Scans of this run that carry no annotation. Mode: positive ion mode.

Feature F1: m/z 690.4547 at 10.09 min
215.140:72 255.232:133 279.158:79 403.251:135 447.292:110 467.328:71 525.357:64 582.413:78 619.600:62 645.483:72 655.373:64 663.458:66 667.324:64 667.455:999 667.579:71 667.794:766 668.126:956 668.463:288 668.801:133 669.138:116 670.098:62 679.424:66 686.461:98 686.724:93 686.797:202 687.143:264 687.471:461 688.122:72 688.463:64 688.506:171 688.573:74

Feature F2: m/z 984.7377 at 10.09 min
87.044:399 99.079:252 117.089:601 157.124:230 159.135:143 175.133:296 273.188:188 313.200:182 331.215:198 371.241:166 389.253:326 447.289:480 503.316:134 505.338:485 563.378:625 564.380:141 619.402:172 621.418:753 622.424:338 679.461:939 680.468:327 735.493:134 737.500:999 738.505:434 795.543:952 796.551:391 853.589:540 854.594:294 911.631:479 912.638:312 965.667:275 966.168:330 966.658:188 969.662:304 970.676:286 984.724:256

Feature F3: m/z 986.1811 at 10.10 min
87.042:382 99.079:293 101.095:168 115.075:156 117.090:306 175.132:293 233.178:135 244.166:174 302.205:128 313.198:191 389.251:267 447.289:342 505.334:336 563.376:557 564.381:140 621.419:495 622.421:159 679.459:603 680.468:287 737.500:566 738.510:239 795.543:614 796.550:303 853.589:622 854.593:270 911.630:310 912.633:158 965.657:261 966.165:317 966.665:131 969.673:322 978.684:140 979.200:155 983.712:163 984.220:137 986.187:999

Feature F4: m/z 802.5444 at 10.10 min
87.044:144 117.090:129 157.124:95 200.123:110 258.165:82 261.742:91 295.859:106 329.191:110 493.438:93 495.823:87 667.492:93 667.766:93 765.499:87 783.543:184 783.854:108 784.211:82 784.552:108 798.604:110 799.242:101 799.568:207 799.606:211 800.561:547 800.629:158 800.839:146 800.887:378 801.039:177 802.539:999

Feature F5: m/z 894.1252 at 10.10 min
81.029:52 87.043:150 157.123:137 158.963:50 177.123:48 181.082:52 203.130:61 203.186:53 215.162:52 217.113:58 233.179:52 267.705:58 271.974:53 395.263:71 487.835:65 527.349:63 539.851:81 667.799:90 670.958:92 683.941:68 724.631:76 800.557:65 853.642:63 873.145:55 883.115:61 890.759:60 891.146:131 891.553:52 891.633:349 891.709:118 892.145:113 892.262:66 894.122:999

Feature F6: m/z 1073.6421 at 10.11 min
988.655:74 988.703:78 989.172:99 989.578:74 989.691:741 990.189:999 990.692:440 991.200:418 991.690:97

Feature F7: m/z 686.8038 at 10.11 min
117.091:113 157.124:111 190.893:91 214.140:99 266.839:87 306.203:125 307.095:84 351.208:91 359.206:116 385.228:205 389.252:140 403.250:101 409.272:91 447.287:130 563.373:128 640.426:84 667.357:106 667.462:715 667.798:999 668.127:549 668.460:282 669.121:89 679.479:82 683.415:94 683.483:111 683.525:128 683.615:89 684.436:180 684.491:130 685.157:168 686.804:782

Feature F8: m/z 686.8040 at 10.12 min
87.043:127 99.078:118 157.123:119 320.207:73 380.242:77 389.253:76 467.312:76 603.422:76 643.440:118 667.348:96 667.455:585 667.791:651 668.120:661 668.464:240 668.785:118 683.337:79 683.467:206 683.542:252 683.952:125 684.442:187 684.484:138 685.146:274 686.799:999

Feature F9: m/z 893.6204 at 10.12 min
84.923:54 87.041:128 99.080:77 115.075:91 117.090:105 157.115:62 233.167:62 430.313:54 591.358:51 599.411:48 609.366:51 671.440:69 671.521:53 711.990:70 715.027:51 724.508:56 816.523:56 830.234:58 841.873:70 841.923:187 853.585:66 857.834:50 866.106:69 883.134:50 890.146:58 891.144:80 891.639:201 893.625:999

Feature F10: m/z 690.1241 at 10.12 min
175.137:150 226.945:89 240.805:76 255.235:137 293.202:83 378.029:74 379.244:74 403.247:139 604.326:72 666.496:74 667.458:706 667.787:986 668.128:740 668.456:269 668.568:103 686.125:117 686.453:952 686.563:81 686.612:78 686.798:999 687.028:139 687.135:652 687.222:83 687.358:141 687.475:614 687.567:101 687.754:72 687.808:231 687.998:103 688.136:211 688.465:121 688.506:186

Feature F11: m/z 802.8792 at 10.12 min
87.043:216 101.072:114 115.075:81 145.090:75 175.132:134 225.174:71 255.155:77 287.682:82 314.672:71 387.245:123 415.214:70 561.357:132 639.517:79 662.594:81 666.791:86 667.790:77 712.478:93 783.535:114 783.870:183 784.210:183 799.531:103 799.608:141 800.553:493 800.638:70 800.681:73 800.897:191 801.057:95 801.223:304 802.876:999

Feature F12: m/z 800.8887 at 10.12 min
87.044:367 175.130:342 203.125:402 221.160:342 233.177:470 379.221:393 381.283:513 432.332:384 485.286:350 485.904:384 662.608:333 667.806:342 760.543:393 775.847:333 783.557:350 783.879:658 784.216:376 796.550:402 797.550:752 797.622:999 798.298:419 798.529:530 798.611:624 799.241:598 800.888:760

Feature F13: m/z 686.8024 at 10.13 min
81.031:54 87.036:61 99.079:55 101.071:75 185.118:101 215.123:60 215.145:76 233.177:50 243.157:62 273.186:52 325.221:87 389.257:47 403.246:71 599.923:48 621.421:114 622.432:49 667.453:404 667.795:418 668.133:179 668.469:124 677.248:53 683.448:76 684.469:109 685.291:64 686.806:999

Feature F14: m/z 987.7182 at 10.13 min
81.031:48 87.043:133 99.079:162 117.089:152 157.121:70 175.133:72 233.170:51 313.197:60 331.208:51 389.249:113 447.291:140 448.290:68 505.337:261 506.340:60 563.379:242 564.386:117 621.418:218 622.424:82 679.457:292 737.503:269 738.509:81 795.544:269 796.549:138 853.583:155 854.592:131 855.586:68 911.621:151 912.632:64 966.152:71 969.662:95 970.675:83 984.736:110 985.231:132 985.729:59 986.174:183 987.712:999

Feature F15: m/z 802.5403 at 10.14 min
87.042:412 101.095:95 115.075:80 200.124:141 362.919:72 374.254:72 495.325:107 523.343:72 589.391:88 637.379:71 639.490:128 667.475:90 771.553:86 783.524:168 783.884:246 784.217:191 788.219:72 799.241:198 799.608:212 799.926:122 800.036:72 800.479:76 800.547:223 800.632:80 800.892:484 802.545:999

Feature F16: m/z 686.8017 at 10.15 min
117.090:68 175.134:44 247.157:46 255.164:49 258.166:49 267.180:46 317.904:40 375.248:56 403.246:41 506.335:40 563.386:44 667.452:212 667.784:81 667.907:42 668.129:171 679.124:60 684.484:110 684.811:41 685.159:103 685.299:43 686.800:999

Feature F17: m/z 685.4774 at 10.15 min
81.030:535 99.078:394 101.092:429 117.091:486 157.121:500 175.132:591 185.117:373 244.167:936 273.161:415 302.211:457 325.890:500 365.132:415 380.245:464 446.289:359 466.308:514 503.312:422 619.394:359 667.455:999 667.789:816 668.123:563 682.150:380 682.441:387 682.562:345 683.455:464 683.544:450

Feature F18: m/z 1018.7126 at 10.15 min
87.044:40 115.071:35 157.121:32 177.121:27 185.115:26 234.189:34 337.115:31 398.943:32 448.285:32 561.375:62 563.421:41 677.468:37 679.453:48 680.497:40 737.521:35 783.556:54 835.590:42 852.541:28 911.647:51 961.355:27 966.408:28 989.183:29 989.679:178 989.987:29 990.199:130 990.695:160 991.206:28 1012.215:28 1015.232:120 1015.661:31 1015.686:41 1015.732:41 1016.238:136 1016.635:33 1016.724:119 1018.711:999

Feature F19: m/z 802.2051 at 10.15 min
87.043:362 101.065:146 115.068:112 117.089:168 157.121:154 229.134:132 291.213:185 315.876:97 372.269:90 417.247:141 437.764:90 447.293:112 461.299:95 487.306:90 495.866:121 639.488:95 667.476:139 735.464:93 778.529:95 783.869:161 798.470:88 798.901:154 799.239:159 799.494:119 799.561:428 799.637:203 800.515:256 800.574:293 800.629:218 802.211:999

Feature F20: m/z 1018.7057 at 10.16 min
81.029:41 117.090:29 145.085:25 233.174:38 265.132:23 412.272:28 445.280:37 447.291:38 500.713:26 621.405:41 622.413:28 667.793:27 679.464:26 680.447:29 680.491:35 735.486:29 851.516:23 854.577:36 911.588:31 969.679:45 989.698:101 990.185:153 990.669:58 991.170:55 1015.153:42 1015.224:54 1015.274:35 1015.456:30 1015.704:111 1016.082:37 1016.229:179 1016.423:26 1016.565:27 1016.632:41 1016.737:194 1018.705:999

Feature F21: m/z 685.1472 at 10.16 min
81.030:474 87.042:569 99.079:999 115.076:379 130.099:350 157.126:452 186.120:612 215.145:547 227.809:503 273.186:576 285.854:481 302.208:430 306.217:452 325.225:627 399.244:357 445.270:445 447.283:700 496.320:539 503.329:357 506.342:401 554.380:386 661.900:452 667.449:700 668.124:488 677.441:649 679.454:620 681.535:576 682.550:350 683.453:678 685.149:671

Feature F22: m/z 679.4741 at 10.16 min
87.041:52 117.088:70 175.128:41 337.104:521 338.104:96 365.135:999 366.139:171 367.142:60 467.310:66 495.267:45 663.455:49 675.940:42 676.452:66 676.786:177 677.122:199 677.407:232 677.458:222 677.791:61

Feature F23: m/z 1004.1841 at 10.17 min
81.030:88 81.070:102 83.084:56 87.042:69 101.072:63 115.077:58 117.087:56 157.125:56 175.133:63 200.123:58 203.131:58 251.193:60 261.174:56 272.169:67 337.073:55 337.107:155 338.107:62 365.131:51 373.107:79 386.797:55 429.313:60 520.352:55 623.081:62 649.416:60 679.486:56 737.511:70 795.531:72 803.228:58 979.186:58 980.690:250 1000.157:56 1001.207:269 1001.717:304 1002.199:222 1002.648:93 1004.182:999

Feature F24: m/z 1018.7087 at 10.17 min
87.042:42 117.092:21 233.169:20 305.172:17 340.235:19 445.284:26 447.300:25 487.326:16 505.336:19 561.329:17 563.391:20 564.380:18 621.435:18 667.788:16 677.441:21 735.498:19 737.508:21 738.511:17 795.534:21 853.591:24 854.588:19 909.374:17 912.618:21 967.696:16 989.686:84 990.182:30 990.659:18 996.129:17 1005.719:16 1014.226:34 1015.217:100 1015.725:80 1016.234:135 1016.393:41 1016.732:215 1018.707:999

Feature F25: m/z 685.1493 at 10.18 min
81.030:873 99.079:754 101.094:349 117.088:978 175.130:929 215.149:580 233.171:810 244.163:999 247.832:608 267.178:405 286.862:447 325.221:412 380.246:559 409.263:370 437.786:426 438.295:454 447.292:573 496.325:356 505.338:573 563.376:384 621.408:384 679.474:706 682.121:377 683.155:370 683.440:377 685.141:552

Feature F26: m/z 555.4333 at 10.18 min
89.056:88 99.079:129 116.075:108 133.057:68 133.083:78 142.937:71 144.079:68 189.049:71 195.178:68 206.148:166 227.152:119 229.119:85 258.247:75 264.174:71 264.195:71 267.001:91 297.283:81 299.195:301 299.347:68 300.209:112 301.213:325 337.096:88 389.181:102 405.406:75 418.199:75 423.967:78 516.779:95 525.269:78 551.561:78 551.617:88 552.297:112 552.627:193 553.277:224 553.345:264 553.853:315 555.437:999

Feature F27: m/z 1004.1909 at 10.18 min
87.039:90 108.082:43 115.072:56 117.080:64 159.135:68 185.125:43 215.145:131 273.193:45 301.199:88 337.097:114 338.104:44 389.248:51 447.303:70 533.321:49 593.565:56 606.422:45 621.437:68 629.453:49 679.473:96 735.504:48 737.509:70 777.370:49 793.523:49 844.095:52 872.598:54 925.307:55 938.269:64 981.191:75 995.947:51 1000.661:59 1000.807:62 1001.207:152 1001.705:189 1002.224:112 1002.668:78 1004.188:999

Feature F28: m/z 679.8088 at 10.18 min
81.030:58 117.091:128 157.102:43 175.133:55 215.145:66 227.810:40 233.172:40 337.103:642 338.107:72 365.137:999 366.139:202 438.286:44 467.314:42 495.278:60 552.331:41 607.386:54 663.467:52 676.474:66 676.788:270 677.120:373 677.409:285 677.453:205 677.801:120

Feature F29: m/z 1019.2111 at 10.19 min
115.076:21 563.382:20 621.416:40 677.441:18 795.558:32 989.687:31 990.182:24 990.223:22 990.696:19 1015.222:47 1015.714:95 1016.229:153 1016.731:206 1017.241:115 1017.695:434 1019.212:999

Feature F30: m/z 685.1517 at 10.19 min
81.030:642 87.042:387 99.080:636 101.094:619 117.091:999 175.132:458 215.146:934 244.165:583 273.184:851 305.866:476 325.220:506 409.261:446 438.286:422 447.289:625 496.330:416 503.333:387 505.338:708 525.346:422 554.372:547 563.374:809 564.378:452 621.433:428 677.455:571 679.466:595 680.142:595 683.434:405 683.519:506 685.150:994

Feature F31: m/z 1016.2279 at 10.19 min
87.043:459 117.092:313 273.697:104 291.230:110 338.119:107 389.260:260 447.313:149 475.242:125 503.322:212 505.334:116 563.391:185 603.415:179 604.866:143 621.416:155 622.411:113 677.436:200 679.456:170 737.501:322 795.542:188 796.558:104 818.541:119 853.588:444 911.599:164 983.394:125 986.766:119 989.658:113 1011.721:134 1012.703:179 1013.258:116 1013.668:137 1013.741:334 1014.239:203 1016.237:999

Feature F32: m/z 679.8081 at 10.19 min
81.028:92 101.095:57 137.107:44 186.124:85 215.146:67 337.104:592 338.107:132 365.135:999 366.135:316 367.145:55 380.737:48 383.151:47 439.209:51 475.556:41 495.261:49 505.340:47 506.342:58 524.332:63 525.347:62 551.326:54 607.409:56 609.480:46 631.405:62 661.788:44 663.457:43 676.447:50 676.502:90 676.789:236 677.123:332 677.404:303 677.449:295 677.782:112

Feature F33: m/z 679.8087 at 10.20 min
81.030:53 87.044:42 117.090:67 175.131:78 215.146:41 248.165:44 267.177:62 331.239:41 337.107:388 338.107:92 365.135:999 366.143:165 367.143:44 387.230:42 408.260:40 447.298:45 467.812:48 663.458:92 676.790:270 677.126:298 677.407:258 677.450:198 677.794:92

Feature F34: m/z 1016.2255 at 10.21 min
87.043:257 117.092:304 203.123:104 233.181:102 273.184:96 313.197:116 389.251:135 447.285:163 505.338:217 506.339:94 561.351:104 563.391:180 564.374:90 621.418:123 679.459:296 737.505:249 738.499:108 794.542:86 795.551:192 853.583:198 854.602:163 911.635:143 912.619:129 970.686:104 994.671:137 995.174:114 1008.232:114 1012.695:96 1013.238:204 1013.757:108 1014.275:129 1014.649:90 1016.225:999

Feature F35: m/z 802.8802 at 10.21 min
87.044:203 157.124:106 175.134:55 190.204:54 200.123:57 203.129:48 233.171:72 258.163:59 371.238:55 407.653:54 429.282:49 679.455:66 699.975:48 783.535:87 784.218:70 784.539:50 795.529:65 797.176:49 797.574:50 798.896:65 799.578:201 799.636:131 799.920:50 800.558:350 800.890:284 801.236:345 802.884:999

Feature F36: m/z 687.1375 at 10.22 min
81.030:28 87.042:26 99.079:28 115.074:36 117.090:67 157.122:30 175.134:28 186.125:47 233.179:27 247.830:25 305.871:43 325.221:46 344.902:24 380.245:23 409.270:23 438.285:34 445.273:24 447.294:41 467.305:37 496.332:32 525.349:31 563.380:22 621.416:22 679.461:33 679.815:22 684.474:32 684.815:30 685.155:74 685.434:203 687.137:999

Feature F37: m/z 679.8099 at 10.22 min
81.030:72 87.043:57 99.080:128 117.090:158 175.131:81 186.123:66 247.833:74 267.179:61 302.212:46 305.870:59 313.196:62 337.103:575 338.109:90 365.134:999 366.140:187 389.250:40 409.266:42 438.793:42 467.314:60 467.808:42 503.325:48 505.343:66 563.382:57 583.394:46 621.419:97 663.458:66 676.785:228 677.125:271 677.412:261 677.452:311 677.791:58 678.127:74

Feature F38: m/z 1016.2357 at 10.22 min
81.030:75 87.043:196 99.079:123 117.090:212 175.131:91 389.268:115 447.297:104 503.320:97 505.344:87 563.378:107 621.419:108 679.467:151 735.478:108 737.500:164 795.548:107 796.537:87 853.591:103 854.595:128 911.628:77 969.672:96 994.680:85 995.184:128 995.690:95 1012.660:69 1012.728:83 1013.224:79 1013.734:144 1014.277:97 1014.636:69 1014.683:69 1016.234:999

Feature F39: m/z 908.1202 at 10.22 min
99.082:82 152.114:40 203.113:40 371.242:53 378.062:46 393.256:38 411.273:44 449.318:38 601.473:42 627.385:38 707.601:39 769.493:52 854.557:45 863.555:72 863.595:70 884.611:69 885.083:47 885.620:72 903.625:74 904.122:105 904.578:58 904.625:80 904.707:44 905.116:76 905.170:103 905.642:328 905.751:38 906.139:100 906.538:38 908.118:999

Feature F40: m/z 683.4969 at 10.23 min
81.029:431 99.078:390 101.093:329 117.090:828 157.122:458 175.133:526 186.124:548 215.144:429 233.172:373 247.832:412 267.176:456 305.872:599 306.210:339 325.216:451 331.217:329 337.103:327 338.110:463 365.136:582 366.139:984 389.256:617 408.259:329 409.269:602 438.287:519 438.788:324 447.293:485 496.328:361 496.834:614 505.331:429 561.363:329 563.373:480 621.417:524 679.459:999 681.555:344

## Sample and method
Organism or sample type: Homo sapiens
Acquired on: maXis
Material: feces
Project: Danone fermentation study
Tags: fecal, fermentation, fermented foods
MassIVE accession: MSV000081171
